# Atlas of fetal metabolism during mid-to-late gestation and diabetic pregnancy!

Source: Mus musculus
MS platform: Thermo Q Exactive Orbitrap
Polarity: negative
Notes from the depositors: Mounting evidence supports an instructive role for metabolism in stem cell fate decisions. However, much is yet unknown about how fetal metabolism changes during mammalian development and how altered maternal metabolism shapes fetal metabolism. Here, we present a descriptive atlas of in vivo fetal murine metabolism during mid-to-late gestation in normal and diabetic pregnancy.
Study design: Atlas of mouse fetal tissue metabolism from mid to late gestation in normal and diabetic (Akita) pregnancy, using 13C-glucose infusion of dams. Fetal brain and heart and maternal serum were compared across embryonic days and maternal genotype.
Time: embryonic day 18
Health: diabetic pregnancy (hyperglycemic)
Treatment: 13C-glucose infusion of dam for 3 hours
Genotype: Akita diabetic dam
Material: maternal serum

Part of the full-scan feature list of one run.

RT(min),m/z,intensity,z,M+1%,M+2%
10.10,141.018,1.3e4,-,-,-
10.16,194.945,4.4e5,-,-,-
10.16,165.039,4.2e5,1,8,-
10.16,174.945,2.4e5,-,-,-
10.16,176.934,1.3e5,-,-,-
10.16,254.912,1.3e5,-,-,-
10.16,307.150,6.5e4,-,-,-
10.16,390.979,5.7e4,-,-,-
10.16,292.922,5.2e4,-,-,-
10.16,547.922,5.1e4,-,-,-
10.16,448.986,4.2e4,-,-,-
10.16,180.951,3.9e4,-,-,-
10.16,259.012,3.8e4,-,-,-
10.16,282.006,3.5e4,-,-,-
10.16,312.006,3.2e4,-,-,-
10.16,524.981,3.0e4,-,-,-
10.16,120.011,1.9e4,-,-,-
10.16,100.986,1.9e4,-,-,-
10.16,154.060,1.8e4,-,-,-
10.16,371.000,1.6e4,-,-,-
10.21,96.959,4.9e5,-,-,-
10.21,100.984,3.0e5,-,-,-
10.21,236.022,2.5e5,-,-,-
10.21,216.927,1.9e5,-,-,-
10.21,611.142,1.8e5,-,-,-
10.21,118.950,1.4e5,-,-,-
10.21,307.077,1.2e5,-,-,-
10.21,158.942,1.0e5,-,-,-
10.21,308.056,9.7e4,-,-,-
10.21,136.960,8.0e4,-,-,-
10.21,306.075,7.0e4,-,-,-
10.21,122.966,6.4e4,-,-,-
10.21,172.956,6.0e4,-,-,-
10.21,184.966,5.4e4,-,-,-
10.21,255.021,4.1e4,-,-,-
10.21,305.067,4.0e4,-,-,-
10.21,206.045,3.6e4,-,-,-
10.21,198.953,3.1e4,-,-,-
10.21,166.956,2.6e4,-,-,-
10.21,250.036,2.6e4,-,-,-
